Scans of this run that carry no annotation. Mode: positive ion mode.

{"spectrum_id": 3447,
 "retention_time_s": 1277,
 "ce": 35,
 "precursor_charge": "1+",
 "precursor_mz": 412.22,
 "ions": {"127.07": 1, "231.01": 2, "248.54": 2, "275.15": 45, "281.18": 2, "292.95": 100, "310.41": 32, "311.06": 86, "356.23": 1, "366.00": 2, "367.04": 2, "370.80": 1, "376.17": 1, "393.77": 2, "394.49": 7}}

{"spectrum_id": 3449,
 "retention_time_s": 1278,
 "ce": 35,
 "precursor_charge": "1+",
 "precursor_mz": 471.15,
 "ions": {"305.19": 1, "323.13": 2, "341.32": 1, "365.21": 9, "383.21": 48, "385.36": 3, "409.20": 10, "427.22": 100, "453.03": 3, "461.72": 1, "462.84": 1}}

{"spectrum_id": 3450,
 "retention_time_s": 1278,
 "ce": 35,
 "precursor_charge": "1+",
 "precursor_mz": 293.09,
 "ions": {"101.11": 8, "127.00": 2, "140.20": 2, "171.04": 7, "209.07": 2, "220.98": 2, "229.53": 2, "231.05": 10, "235.16": 1, "237.18": 3, "239.17": 5, "245.59": 3, "247.09": 5, "248.16": 3, "249.19": 2, "251.97": 11, "269.77": 2, "272.49": 2, "275.06": 100, "275.81": 2, "284.38": 3, "286.88": 2}}

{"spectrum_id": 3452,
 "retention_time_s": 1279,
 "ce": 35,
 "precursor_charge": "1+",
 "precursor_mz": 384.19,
 "ions": {"275.09": 2, "292.99": 10, "310.87": 100, "311.93": 2, "341.24": 1, "365.23": 1, "366.17": 2, "367.00": 3}}

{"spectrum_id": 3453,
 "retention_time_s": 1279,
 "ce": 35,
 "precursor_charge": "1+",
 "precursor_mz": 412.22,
 "ions": {"153.20": 2, "231.01": 3, "248.91": 4, "264.16": 2, "275.15": 43, "281.14": 3, "282.23": 5, "293.03": 89, "310.86": 100, "325.22": 2, "353.32": 2, "367.15": 2, "368.16": 2, "370.79": 1, "376.57": 4, "377.50": 1, "384.03": 1, "394.24": 17, "395.25": 4, "396.38": 2, "403.08": 5, "403.93": 4}}

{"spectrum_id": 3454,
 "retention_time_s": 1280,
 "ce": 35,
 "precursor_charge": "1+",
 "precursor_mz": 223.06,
 "ions": {"195.15": 1, "205.13": 1, "207.10": 100, "209.03": 11}}

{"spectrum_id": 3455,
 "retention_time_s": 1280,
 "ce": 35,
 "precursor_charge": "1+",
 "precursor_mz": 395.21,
 "ions": {"115.11": 9, "147.14": 39, "175.06": 100, "193.13": 23, "203.16": 15, "213.25": 8, "219.16": 11, "220.82": 11, "231.19": 10, "239.07": 11, "261.19": 20, "262.13": 13, "269.17": 18, "335.23": 7, "349.30": 21, "353.99": 9, "359.23": 8, "366.27": 8, "367.35": 23, "377.09": 69, "385.93": 35, "386.78": 20}}

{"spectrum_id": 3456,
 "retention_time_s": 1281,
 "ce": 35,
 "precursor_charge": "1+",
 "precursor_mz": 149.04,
 "ions": {"107.13": 1, "121.05": 4, "131.05": 3, "133.01": 100}}

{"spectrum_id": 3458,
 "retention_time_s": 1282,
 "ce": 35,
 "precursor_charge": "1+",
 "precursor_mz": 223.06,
 "ions": {"182.85": 11, "195.13": 2, "205.10": 3, "207.06": 100, "208.06": 22, "209.14": 11, "210.14": 2}}

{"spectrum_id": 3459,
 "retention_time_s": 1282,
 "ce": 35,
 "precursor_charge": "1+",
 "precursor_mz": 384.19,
 "ions": {"292.51": 3, "293.13": 8, "310.79": 100, "338.03": 1, "340.23": 1, "347.94": 2, "350.97": 1, "360.95": 1, "365.11": 2, "365.98": 4, "367.01": 4, "368.05": 2, "369.04": 2, "370.32": 1, "374.89": 3, "375.76": 2}}

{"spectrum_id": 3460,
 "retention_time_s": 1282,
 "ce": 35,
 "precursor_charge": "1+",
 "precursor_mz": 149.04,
 "ions": {"93.15": 1, "107.23": 2, "121.11": 3, "131.08": 3, "133.00": 100}}

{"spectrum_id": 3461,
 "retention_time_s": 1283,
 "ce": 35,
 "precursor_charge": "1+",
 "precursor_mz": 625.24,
 "ions": {"359.04": 2, "401.24": 4, "443.02": 2, "471.24": 3, "487.28": 5, "563.34": 29, "581.27": 100, "589.14": 1, "607.15": 9}}

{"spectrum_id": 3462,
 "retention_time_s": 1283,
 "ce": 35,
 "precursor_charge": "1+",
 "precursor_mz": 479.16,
 "ions": {"433.09": 1, "435.22": 3, "443.08": 3, "461.16": 100, "469.86": 1}}

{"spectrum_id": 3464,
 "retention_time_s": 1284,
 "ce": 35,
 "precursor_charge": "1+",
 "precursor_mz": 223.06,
 "ions": {"181.02": 1, "182.95": 9, "195.16": 2, "204.61": 1, "205.22": 1, "207.12": 100, "208.14": 18, "209.08": 9, "210.12": 2}}

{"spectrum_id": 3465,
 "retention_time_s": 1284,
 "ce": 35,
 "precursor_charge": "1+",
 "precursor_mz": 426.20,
 "ions": {"143.11": 6, "161.18": 10, "231.20": 6, "338.78": 2, "345.10": 5, "353.86": 2, "354.96": 3, "363.15": 4, "372.22": 2, "373.00": 18, "383.25": 2, "384.46": 2, "390.23": 22, "390.96": 97, "395.80": 2, "405.45": 2, "407.11": 8, "408.01": 18, "408.87": 100, "411.17": 2, "412.22": 2, "417.46": 4}}

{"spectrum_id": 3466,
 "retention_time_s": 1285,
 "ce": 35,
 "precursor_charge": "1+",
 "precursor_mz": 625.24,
 "ions": {"195.04": 1, "358.42": 2, "401.26": 4, "443.14": 1, "463.29": 1, "471.38": 2, "487.34": 8, "503.08": 1, "563.32": 30, "579.33": 1, "581.24": 100, "589.23": 1, "597.37": 2, "607.26": 11, "615.86": 1}}

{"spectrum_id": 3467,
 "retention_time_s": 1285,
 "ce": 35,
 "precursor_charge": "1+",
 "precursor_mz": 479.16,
 "ions": {"435.17": 3, "443.26": 3, "461.08": 100, "469.68": 1, "470.48": 2}}

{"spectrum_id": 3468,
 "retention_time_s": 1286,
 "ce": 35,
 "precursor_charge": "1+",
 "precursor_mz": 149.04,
 "ions": {"121.11": 3, "131.09": 2, "133.05": 100}}

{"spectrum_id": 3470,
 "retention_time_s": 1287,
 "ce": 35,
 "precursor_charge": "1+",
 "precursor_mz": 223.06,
 "ions": {"181.10": 1, "183.04": 10, "195.15": 2, "204.15": 1, "205.24": 2, "207.09": 100, "208.15": 19, "209.07": 9, "210.11": 2}}

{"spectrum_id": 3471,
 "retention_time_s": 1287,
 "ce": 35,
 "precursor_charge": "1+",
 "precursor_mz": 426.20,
 "ions": {"143.06": 9, "161.01": 6, "213.00": 2, "231.13": 9, "248.91": 2, "289.07": 3, "345.25": 6, "355.25": 3, "371.82": 3, "372.92": 20, "379.92": 2, "380.93": 3, "383.05": 2, "385.13": 4, "390.41": 28, "391.01": 100, "391.62": 4, "407.09": 3, "408.07": 14, "408.91": 72, "416.62": 6, "417.35": 9}}

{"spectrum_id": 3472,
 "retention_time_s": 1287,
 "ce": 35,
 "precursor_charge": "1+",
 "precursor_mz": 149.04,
 "ions": {"107.15": 2, "121.12": 3, "131.13": 2, "133.06": 100}}

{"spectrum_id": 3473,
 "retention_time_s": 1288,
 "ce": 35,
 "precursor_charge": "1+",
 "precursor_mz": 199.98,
 "ions": {"74.12": 6, "100.11": 2, "158.92": 100, "176.89": 4}}

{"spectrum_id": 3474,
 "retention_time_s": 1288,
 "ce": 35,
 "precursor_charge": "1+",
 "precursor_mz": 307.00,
 "ions": {"265.89": 100, "282.52": 1, "283.24": 3, "283.89": 5, "288.06": 1, "289.10": 7, "297.88": 2}}

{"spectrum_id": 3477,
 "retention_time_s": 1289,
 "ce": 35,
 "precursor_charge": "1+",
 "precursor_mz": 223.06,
 "ions": {"195.12": 1, "205.20": 1, "207.09": 100, "209.08": 11}}

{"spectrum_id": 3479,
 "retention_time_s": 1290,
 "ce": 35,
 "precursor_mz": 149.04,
 "ions": {"107.04": 2, "121.13": 2, "131.12": 3, "133.03": 100}}

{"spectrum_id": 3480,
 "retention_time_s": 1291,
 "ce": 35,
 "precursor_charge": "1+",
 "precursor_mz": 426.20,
 "ions": {"143.19": 8, "231.18": 7, "262.11": 4, "289.15": 13, "329.73": 5, "344.98": 6, "355.08": 5, "362.91": 3, "372.21": 7, "373.05": 18, "380.29": 15, "383.56": 3, "384.95": 11, "389.52": 6, "390.21": 10, "390.98": 100, "394.93": 4, "397.16": 5, "408.13": 24, "408.96": 40, "410.95": 4, "417.08": 30}}

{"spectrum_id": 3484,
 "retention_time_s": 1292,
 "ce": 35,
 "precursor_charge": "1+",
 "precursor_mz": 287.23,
 "ions": {"86.10": 53, "97.13": 2, "112.13": 4, "126.14": 12, "130.10": 38, "132.14": 89, "174.13": 2, "182.20": 60, "200.18": 100, "210.13": 4, "228.15": 27, "241.32": 43, "269.25": 4, "273.06": 1}}

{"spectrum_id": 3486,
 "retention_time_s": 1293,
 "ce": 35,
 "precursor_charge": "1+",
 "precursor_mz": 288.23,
 "ions": {"86.12": 55, "87.09": 39, "97.09": 4, "111.99": 2, "113.23": 2, "126.10": 16, "127.19": 11, "130.05": 31, "131.11": 26, "132.10": 83, "133.22": 58, "158.35": 2, "182.14": 49, "183.21": 36, "200.07": 100, "201.16": 65, "210.06": 4, "228.13": 24, "229.26": 15, "241.44": 12, "242.32": 36, "270.07": 5}}

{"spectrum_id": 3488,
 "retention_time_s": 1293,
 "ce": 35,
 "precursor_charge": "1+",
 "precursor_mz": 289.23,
 "ions": {"86.15": 7, "87.12": 64, "88.21": 2, "97.10": 3, "113.15": 3, "115.15": 2, "127.14": 10, "130.21": 5, "131.07": 37, "132.15": 11, "133.22": 100, "134.15": 4, "182.22": 8, "183.13": 60, "184.28": 6, "201.00": 100, "202.18": 15, "229.26": 19, "230.24": 6, "242.27": 5, "243.28": 32, "244.28": 4}}

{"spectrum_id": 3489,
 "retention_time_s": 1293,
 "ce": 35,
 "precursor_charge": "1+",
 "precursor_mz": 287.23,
 "ions": {"86.07": 62, "96.99": 4, "112.12": 6, "126.06": 9, "130.16": 32, "132.10": 77, "158.00": 2, "182.23": 59, "186.28": 2, "200.22": 100, "209.96": 5, "228.27": 25, "241.26": 38, "269.13": 2}}

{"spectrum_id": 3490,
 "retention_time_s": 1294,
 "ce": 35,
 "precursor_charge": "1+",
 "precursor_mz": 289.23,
 "ions": {"87.12": 68, "88.13": 31, "97.09": 2, "113.09": 5, "114.20": 2, "127.18": 11, "128.13": 9, "131.08": 33, "132.12": 34, "133.12": 100, "134.10": 63, "183.23": 30, "184.22": 70, "201.22": 58, "202.12": 94, "211.81": 11, "229.55": 12, "230.19": 39, "243.49": 10, "244.29": 69, "249.13": 2, "272.81": 2}}

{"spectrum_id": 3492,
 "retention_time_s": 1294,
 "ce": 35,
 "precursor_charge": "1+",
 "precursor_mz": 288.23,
 "ions": {"86.09": 64, "87.14": 36, "97.03": 6, "112.09": 7, "113.12": 3, "126.20": 10, "127.16": 8, "130.09": 37, "131.16": 24, "132.16": 100, "133.17": 41, "182.18": 65, "183.28": 41, "186.34": 2, "200.12": 96, "201.22": 63, "210.17": 5, "211.24": 3, "228.24": 28, "229.26": 15, "241.33": 26, "242.32": 42}}

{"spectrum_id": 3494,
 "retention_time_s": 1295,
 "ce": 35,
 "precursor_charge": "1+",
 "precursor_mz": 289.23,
 "ions": {"86.97": 52, "88.16": 5, "97.18": 2, "113.20": 4, "127.17": 14, "131.05": 39, "132.23": 13, "133.14": 100, "134.21": 6, "141.16": 2, "182.44": 8, "183.19": 43, "184.43": 5, "200.07": 6, "201.20": 91, "202.14": 7, "210.89": 4, "229.28": 23, "230.44": 2, "242.59": 15, "243.41": 35, "244.16": 2}}

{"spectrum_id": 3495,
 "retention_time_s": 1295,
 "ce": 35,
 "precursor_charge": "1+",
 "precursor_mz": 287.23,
 "ions": {"86.12": 60, "87.94": 1, "97.10": 3, "112.10": 5, "114.12": 1, "126.13": 10, "130.13": 41, "132.06": 99, "157.83": 2, "172.21": 1, "182.22": 59, "186.22": 1, "200.18": 100, "209.94": 3, "228.25": 34, "241.28": 39, "269.15": 2}}

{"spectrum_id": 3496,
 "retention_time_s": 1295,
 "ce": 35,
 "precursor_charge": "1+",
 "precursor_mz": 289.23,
 "ions": {"87.14": 52, "88.12": 24, "97.10": 3, "113.12": 4, "114.12": 4, "127.10": 6, "128.14": 8, "131.12": 34, "132.19": 33, "133.10": 78, "134.19": 47, "183.26": 26, "184.26": 46, "201.14": 43, "202.20": 100, "203.35": 2, "212.20": 2, "229.39": 7, "230.27": 27, "243.11": 5, "244.23": 51, "244.87": 2}}

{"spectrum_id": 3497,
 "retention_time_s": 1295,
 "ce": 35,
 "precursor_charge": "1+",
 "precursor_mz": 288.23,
 "ions": {"86.09": 72, "87.09": 34, "97.02": 7, "112.16": 5, "113.21": 2, "126.15": 18, "127.20": 8, "130.11": 43, "131.05": 22, "132.13": 94, "133.17": 49, "158.07": 3, "182.14": 73, "183.14": 45, "200.07": 100, "201.20": 58, "209.96": 4, "211.04": 5, "228.20": 27, "229.15": 25, "241.28": 19, "242.34": 54}}

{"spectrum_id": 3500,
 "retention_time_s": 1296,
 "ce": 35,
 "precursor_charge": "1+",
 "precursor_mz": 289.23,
 "ions": {"86.62": 26, "87.23": 57, "97.00": 3, "113.23": 3, "127.18": 12, "130.05": 4, "131.14": 55, "132.22": 6, "133.16": 100, "134.17": 6, "182.51": 7, "183.27": 79, "184.22": 6, "187.28": 3, "200.31": 18, "201.13": 90, "202.12": 7, "228.20": 4, "229.23": 33, "242.36": 12, "243.36": 40, "244.43": 4}}

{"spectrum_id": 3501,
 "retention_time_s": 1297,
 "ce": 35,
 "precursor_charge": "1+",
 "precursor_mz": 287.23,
 "ions": {"86.15": 59, "96.98": 1, "112.11": 4, "126.17": 12, "130.09": 37, "132.17": 100, "157.91": 2, "182.25": 60, "186.34": 2, "200.21": 97, "209.95": 3, "228.14": 23, "241.22": 57}}

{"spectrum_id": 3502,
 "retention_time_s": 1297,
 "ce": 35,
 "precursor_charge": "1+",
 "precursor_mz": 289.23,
 "ions": {"87.16": 44, "88.13": 25, "97.03": 3, "113.08": 4, "114.02": 2, "127.10": 9, "128.12": 5, "131.07": 29, "132.21": 19, "133.10": 72, "134.16": 41, "183.17": 18, "184.16": 58, "201.14": 41, "202.19": 100, "211.10": 2, "212.10": 2, "228.00": 1, "229.36": 8, "230.29": 18, "243.47": 6, "244.35": 44}}

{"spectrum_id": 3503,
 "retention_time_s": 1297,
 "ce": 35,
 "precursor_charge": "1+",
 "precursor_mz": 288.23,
 "ions": {"86.16": 52, "87.16": 42, "97.07": 3, "112.17": 5, "113.09": 3, "126.17": 9, "127.18": 5, "130.17": 34, "131.12": 26, "132.08": 86, "133.16": 61, "182.21": 53, "183.21": 49, "200.10": 100, "201.21": 71, "210.25": 3, "211.18": 3, "228.18": 27, "229.30": 19, "241.44": 16, "242.33": 56, "243.54": 2}}

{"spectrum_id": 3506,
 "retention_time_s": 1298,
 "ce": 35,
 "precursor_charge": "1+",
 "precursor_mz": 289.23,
 "ions": {"87.10": 64, "88.23": 12, "97.07": 4, "113.21": 5, "127.05": 15, "130.20": 4, "131.11": 34, "132.14": 13, "133.15": 100, "134.20": 6, "158.97": 2, "183.09": 75, "184.17": 9, "185.16": 2, "200.28": 11, "201.16": 86, "202.18": 11, "229.10": 27, "230.23": 7, "242.18": 10, "243.31": 36, "244.04": 2}}

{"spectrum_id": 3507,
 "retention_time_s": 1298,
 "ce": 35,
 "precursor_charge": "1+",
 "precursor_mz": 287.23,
 "ions": {"86.14": 59, "97.13": 2, "112.18": 5, "126.17": 11, "130.12": 49, "132.19": 100, "140.17": 1, "158.06": 1, "172.17": 1, "182.23": 67, "200.11": 93, "210.09": 4, "228.28": 33, "241.29": 46, "271.00": 1}}

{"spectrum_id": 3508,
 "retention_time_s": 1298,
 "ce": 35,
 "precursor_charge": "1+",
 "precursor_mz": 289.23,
 "ions": {"87.09": 54, "88.21": 25, "97.01": 2, "98.13": 3, "114.19": 2, "127.18": 11, "128.19": 6, "131.18": 38, "132.09": 22, "133.18": 76, "134.12": 41, "183.17": 21, "184.19": 65, "186.12": 3, "201.21": 33, "202.14": 100, "212.22": 2, "229.45": 12, "230.29": 22, "243.60": 5, "244.28": 39, "272.15": 2}}

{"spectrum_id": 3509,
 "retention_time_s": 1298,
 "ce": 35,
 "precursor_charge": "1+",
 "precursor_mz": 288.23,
 "ions": {"86.07": 65, "87.21": 36, "97.13": 5, "113.06": 4, "126.10": 6, "127.07": 12, "130.03": 38, "131.05": 26, "132.17": 89, "133.17": 47, "158.11": 3, "182.10": 58, "183.20": 34, "200.12": 100, "201.15": 76, "210.03": 4, "211.15": 6, "228.16": 27, "229.18": 21, "241.26": 25, "242.30": 47, "270.44": 2}}

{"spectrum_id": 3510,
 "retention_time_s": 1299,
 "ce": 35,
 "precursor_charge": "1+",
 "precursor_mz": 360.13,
 "ions": {"105.10": 17, "108.19": 3, "126.48": 5, "127.09": 44, "133.04": 2, "145.05": 13, "161.18": 40, "171.08": 2, "185.06": 15, "189.05": 100, "203.23": 55, "212.14": 4, "230.24": 24, "230.98": 73, "248.14": 63, "248.97": 26, "266.02": 58, "288.42": 10, "289.06": 50, "306.99": 65, "324.46": 9, "325.12": 44}}

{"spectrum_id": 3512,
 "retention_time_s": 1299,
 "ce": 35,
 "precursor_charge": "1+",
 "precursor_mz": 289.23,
 "ions": {"87.07": 62, "97.02": 4, "113.03": 8, "126.59": 3, "127.24": 11, "130.38": 4, "131.13": 25, "132.20": 12, "133.18": 76, "134.12": 4, "182.12": 9, "183.23": 55, "184.21": 8, "185.18": 3, "201.15": 100, "202.14": 10, "228.47": 5, "229.25": 25, "230.31": 3, "242.26": 6, "243.31": 38, "244.25": 5}}

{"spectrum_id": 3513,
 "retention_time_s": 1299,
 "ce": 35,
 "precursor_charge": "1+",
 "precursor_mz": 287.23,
 "ions": {"86.08": 57, "97.18": 3, "112.04": 3, "126.16": 9, "130.18": 32, "132.14": 90, "182.11": 56, "200.10": 100, "210.12": 4, "228.15": 31, "241.33": 39, "269.38": 1}}

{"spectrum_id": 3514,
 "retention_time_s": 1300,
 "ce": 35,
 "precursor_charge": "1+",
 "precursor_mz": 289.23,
 "ions": {"87.11": 49, "88.18": 25, "97.09": 2, "116.14": 2, "127.15": 6, "128.16": 8, "131.04": 27, "132.10": 19, "133.10": 77, "134.20": 48, "183.18": 20, "184.16": 68, "185.24": 2, "186.24": 4, "188.15": 3, "201.14": 37, "202.14": 100, "212.05": 4, "229.14": 8, "230.14": 37, "243.22": 6, "244.27": 49}}

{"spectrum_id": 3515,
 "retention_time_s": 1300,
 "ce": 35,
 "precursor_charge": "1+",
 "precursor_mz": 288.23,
 "ions": {"86.05": 53, "87.16": 38, "97.18": 4, "112.14": 3, "113.07": 2, "126.13": 11, "127.09": 3, "130.09": 28, "131.11": 16, "132.17": 69, "133.22": 42, "159.08": 2, "182.12": 50, "183.21": 46, "200.11": 100, "201.19": 63, "210.11": 4, "211.10": 1, "228.18": 24, "229.27": 19, "241.28": 13, "242.34": 37}}

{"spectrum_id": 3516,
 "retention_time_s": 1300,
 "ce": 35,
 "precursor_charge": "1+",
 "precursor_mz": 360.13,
 "ions": {"105.06": 19, "108.08": 2, "127.05": 50, "133.21": 2, "144.98": 13, "159.06": 2, "161.11": 39, "170.99": 3, "185.03": 16, "189.14": 100, "203.09": 49, "212.08": 4, "213.09": 1, "221.15": 2, "230.20": 21, "231.07": 80, "248.07": 67, "248.95": 34, "266.09": 53, "288.96": 61, "307.04": 69, "324.97": 56}}

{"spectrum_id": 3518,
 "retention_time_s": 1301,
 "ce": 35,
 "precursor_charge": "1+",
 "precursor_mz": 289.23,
 "ions": {"86.42": 5, "87.17": 50, "88.20": 3, "127.24": 10, "130.29": 6, "131.18": 36, "132.19": 11, "133.15": 89, "134.18": 7, "182.29": 7, "183.18": 55, "184.34": 8, "185.21": 5, "200.07": 8, "201.22": 100, "202.26": 10, "211.12": 5, "228.33": 4, "229.23": 17, "242.23": 6, "243.36": 32, "244.39": 6}}

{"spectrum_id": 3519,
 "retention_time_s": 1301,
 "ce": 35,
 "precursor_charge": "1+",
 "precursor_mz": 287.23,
 "ions": {"86.16": 54, "97.19": 2, "112.13": 5, "126.15": 7, "130.10": 33, "132.11": 93, "157.78": 1, "172.28": 1, "182.19": 72, "186.48": 2, "200.18": 100, "210.05": 4, "228.20": 32, "241.32": 36}}

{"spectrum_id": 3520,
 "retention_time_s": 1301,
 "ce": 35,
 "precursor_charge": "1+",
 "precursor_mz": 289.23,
 "ions": {"87.19": 54, "88.17": 36, "97.17": 3, "113.16": 3, "114.09": 3, "127.13": 6, "128.22": 8, "131.13": 31, "132.06": 26, "133.17": 81, "134.20": 35, "183.19": 28, "184.23": 61, "186.10": 6, "201.07": 41, "202.13": 100, "211.20": 2, "212.10": 2, "229.19": 5, "230.23": 33, "244.27": 56, "272.18": 5}}

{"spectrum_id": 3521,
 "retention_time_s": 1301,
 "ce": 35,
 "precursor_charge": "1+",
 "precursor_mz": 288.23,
 "ions": {"86.08": 62, "87.13": 32, "96.93": 3, "112.03": 6, "113.11": 5, "126.16": 12, "127.10": 17, "130.06": 38, "131.08": 22, "132.09": 92, "133.15": 44, "172.28": 3, "182.17": 54, "183.22": 47, "200.13": 100, "201.14": 64, "210.06": 3, "228.22": 26, "229.25": 18, "241.21": 17, "242.24": 51, "270.21": 3}}

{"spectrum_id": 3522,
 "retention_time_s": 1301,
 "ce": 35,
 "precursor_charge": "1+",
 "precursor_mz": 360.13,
 "ions": {"104.96": 17, "108.07": 4, "126.96": 45, "133.13": 2, "145.05": 14, "161.18": 41, "171.07": 3, "185.16": 15, "189.07": 100, "203.04": 43, "206.98": 2, "212.14": 3, "221.05": 2, "230.28": 22, "230.97": 74, "248.11": 62, "249.06": 28, "266.06": 48, "289.01": 62, "307.04": 68, "324.40": 6, "325.08": 57}}

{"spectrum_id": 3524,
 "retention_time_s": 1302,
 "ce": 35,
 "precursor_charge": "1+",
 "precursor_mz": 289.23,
 "ions": {"86.10": 5, "87.17": 57, "97.06": 3, "113.14": 3, "127.19": 10, "131.00": 29, "132.13": 7, "133.18": 81, "134.29": 6, "183.15": 62, "184.23": 8, "185.17": 7, "200.56": 22, "201.27": 100, "202.26": 10, "229.28": 16, "230.25": 3, "242.23": 7, "243.31": 28, "244.31": 4, "271.14": 3, "272.36": 3}}

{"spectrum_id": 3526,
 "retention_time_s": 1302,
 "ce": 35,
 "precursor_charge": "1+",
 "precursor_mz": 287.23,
 "ions": {"86.05": 52, "97.17": 3, "112.10": 3, "126.19": 12, "130.12": 38, "132.21": 92, "158.05": 2, "166.76": 1, "174.12": 1, "182.24": 70, "200.06": 100, "210.19": 6, "228.15": 30, "241.22": 37, "271.48": 3}}

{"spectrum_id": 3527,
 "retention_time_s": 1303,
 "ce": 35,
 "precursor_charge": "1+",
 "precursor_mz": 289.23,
 "ions": {"87.05": 60, "88.15": 34, "113.13": 4, "127.25": 7, "128.20": 8, "131.08": 27, "132.10": 18, "133.09": 73, "134.03": 54, "167.80": 3, "183.18": 25, "184.20": 61, "185.31": 3, "186.20": 8, "201.19": 39, "202.19": 100, "211.98": 3, "229.37": 12, "230.34": 18, "243.42": 16, "244.29": 42, "272.13": 6}}

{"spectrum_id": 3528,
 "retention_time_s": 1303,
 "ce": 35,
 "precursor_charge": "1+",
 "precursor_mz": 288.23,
 "ions": {"86.08": 61, "87.11": 33, "97.19": 8, "112.20": 3, "113.11": 5, "126.21": 9, "127.16": 5, "130.07": 48, "131.12": 28, "132.10": 87, "133.18": 44, "182.14": 56, "183.27": 40, "200.12": 100, "201.17": 78, "210.07": 3, "211.11": 2, "228.21": 29, "229.21": 23, "241.43": 28, "242.24": 46, "270.22": 2}}

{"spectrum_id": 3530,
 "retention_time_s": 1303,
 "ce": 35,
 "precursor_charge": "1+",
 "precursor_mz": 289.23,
 "ions": {"86.29": 5, "87.20": 59, "97.15": 3, "112.98": 6, "127.16": 10, "130.30": 5, "131.07": 30, "132.15": 12, "133.15": 77, "134.32": 6, "182.17": 6, "183.26": 56, "184.22": 6, "185.15": 6, "201.11": 100, "202.24": 12, "228.58": 3, "229.31": 22, "242.26": 5, "243.25": 29, "244.40": 5, "271.19": 7}}

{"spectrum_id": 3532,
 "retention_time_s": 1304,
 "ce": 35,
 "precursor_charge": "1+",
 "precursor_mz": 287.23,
 "ions": {"86.11": 45, "97.08": 2, "112.15": 3, "114.18": 1, "126.19": 12, "130.10": 28, "132.18": 80, "158.14": 2, "182.20": 63, "186.25": 2, "200.19": 100, "210.15": 3, "228.18": 22, "241.38": 31, "269.27": 2}}

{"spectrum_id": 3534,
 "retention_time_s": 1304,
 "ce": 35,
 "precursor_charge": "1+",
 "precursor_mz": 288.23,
 "ions": {"86.02": 61, "87.16": 36, "97.09": 7, "112.12": 3, "113.16": 3, "126.13": 9, "127.17": 7, "130.10": 37, "131.20": 20, "132.12": 85, "133.21": 46, "182.20": 60, "183.21": 38, "200.10": 100, "201.15": 69, "210.03": 3, "211.16": 6, "228.14": 22, "229.20": 15, "241.30": 14, "242.38": 45, "270.26": 3}}

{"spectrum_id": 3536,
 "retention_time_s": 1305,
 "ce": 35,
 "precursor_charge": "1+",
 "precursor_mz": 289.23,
 "ions": {"86.43": 14, "87.21": 56, "88.17": 4, "127.20": 8, "130.11": 8, "131.24": 33, "132.23": 8, "133.11": 83, "134.16": 6, "182.10": 6, "183.16": 63, "184.19": 6, "185.26": 17, "200.23": 13, "201.14": 100, "202.25": 19, "211.09": 4, "229.06": 27, "242.36": 12, "243.36": 35, "244.21": 8, "271.22": 4}}

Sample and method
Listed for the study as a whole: Physcomitrium patens, blank sample
MS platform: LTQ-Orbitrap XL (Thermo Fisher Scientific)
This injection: strain: Gransden; treatment: 15N treatment; tissue: gametophore; organism: Physcomitrium patens
Title: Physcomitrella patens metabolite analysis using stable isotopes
